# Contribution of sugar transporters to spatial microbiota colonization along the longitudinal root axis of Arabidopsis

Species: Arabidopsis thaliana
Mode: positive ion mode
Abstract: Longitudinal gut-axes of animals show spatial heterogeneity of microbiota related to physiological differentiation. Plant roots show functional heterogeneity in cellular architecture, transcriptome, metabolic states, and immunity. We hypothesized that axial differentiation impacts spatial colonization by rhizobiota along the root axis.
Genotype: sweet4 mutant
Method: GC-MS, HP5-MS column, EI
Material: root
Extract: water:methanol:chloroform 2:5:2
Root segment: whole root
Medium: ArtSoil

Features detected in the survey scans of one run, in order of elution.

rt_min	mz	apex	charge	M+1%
5.65	82.0	1.4e3	-	-
5.65	85.1	1.1e4	-	-
5.65	98.0	3.0e3	-	-
5.65	83.0	2.1e3	-	-
5.65	112.0	1.9e3	-	-
5.65	84.1	6.1e3	-	-
5.65	99.0	1.8e3	-	-
5.66	112.1	1.6e3	-	-
5.66	204.0	1.6e3	-	-
5.70	159.9	1.9e3	-	-
5.71	137.0	1.8e3	-	-
5.72	167.0	3.4e3	-	-
5.72	155.0	2.5e3	-	-
5.72	163.0	2.5e3	-	-
5.72	220.0	1.9e3	-	-
5.72	274.0	1.3e3	-	-
5.74	113.1	7.4e3	-	-
5.74	112.1	4.3e3	-	-
5.75	84.1	3.6e3	-	-
5.77	60.1	5.3e3	-	-
5.78	129.1	3.3e3	-	-
5.79	99.1	5.8e3	-	-
5.79	98.1	4.3e3	-	-
5.79	83.0	2.2e3	-	-
5.79	112.0	1.4e3	-	-
5.82	251.0	2.5e3	-	-
5.83	190.0	3.2e3	-	-
5.83	151.0	2.1e3	-	-
5.83	205.1	1.5e3	-	-
5.83	116.0	2.7e3	-	-
5.83	150.0	4.4e3	-	-
5.84	160.0	2.6e3	1	18
5.84	142.0	1.3e3	-	-
5.84	175.1	7.5e3	1	19
5.86	129.1	2.3e3	-	-
5.86	219.1	2.4e3	1	26
5.89	68.0	1.3e3	-	-
5.91	241.0	4.0e3	-	-
5.91	120.0	3.5e3	-	-
5.91	197.0	3.9e3	1	23
5.92	137.0	2.9e3	-	-
5.92	137.9	2.0e3	-	-
5.92	140.0	1.6e3	-	-
5.93	181.0	5.3e3	-	-
5.93	97.0	4.9e3	-	-
5.93	96.0	3.4e3	-	-
5.93	92.0	2.8e3	-	-
5.93	83.0	2.8e3	-	-
5.93	99.0	2.1e3	-	-
5.93	95.0	1.8e3	-	-
5.93	139.0	1.5e3	-	-
5.93	112.0	2.7e3	-	-
5.94	180.0	1.5e3	-	-
5.95	247.0	3.9e3	1	26
5.95	189.0	3.4e3	-	-
5.95	265.0	2.4e3	1	23
5.96	191.0	1.1e4	1	21
5.96	279.0	7.0e3	1	30
5.96	193.0	3.6e3	-	-
5.96	263.0	2.8e3	-	-
5.96	176.9	2.4e3	-	-
5.96	205.0	1.3e3	-	-
5.98	87.0	4.1e3	-	-
5.98	113.1	4.2e3	-	-
5.98	115.0	3.6e3	-	-
5.98	171.1	3.4e3	1	20
5.99	146.1	5.5e3	-	-
6.01	129.0	1.6e3	-	-
6.04	228.9	1.3e3	-	-
6.06	99.0	2.0e3	-	-
6.06	174.0	1.0e4	1	13
6.07	228.0	4.6e3	-	-
6.09	97.0	4.8e3	-	-
6.09	95.0	2.0e3	-	-
6.10	128.1	4.7e3	-	-
6.11	98.0	3.0e3	-	-
6.12	151.0	8.3e3	1	14
6.12	166.0	2.4e3	1	18
6.13	84.1	7.8e3	-	-
6.13	113.1	6.1e3	-	-
6.13	83.0	2.1e3	-	-
6.13	68.0	1.4e3	-	-
6.13	99.1	3.1e3	-	-
6.13	174.1	7.6e3	-	-
6.15	112.1	2.9e3	-	-
6.15	175.0	1.3e3	-	-
6.15	123.9	1.2e3	-	-
6.15	279.1	9.4e3	-	-
6.15	193.0	5.5e3	1	18
6.15	189.0	4.9e3	-	-
6.15	176.9	3.4e3	1	21
6.15	140.0	3.3e3	-	-
6.15	280.0	3.3e3	-	-
6.15	205.0	2.1e3	-	-
6.15	248.9	1.9e3	1	29
6.15	162.9	1.6e3	-	-
6.15	202.9	1.6e3	-	-
6.15	210.9	1.6e3	1	16
6.15	140.9	1.4e3	-	-
6.16	247.0	5.0e3	1	25
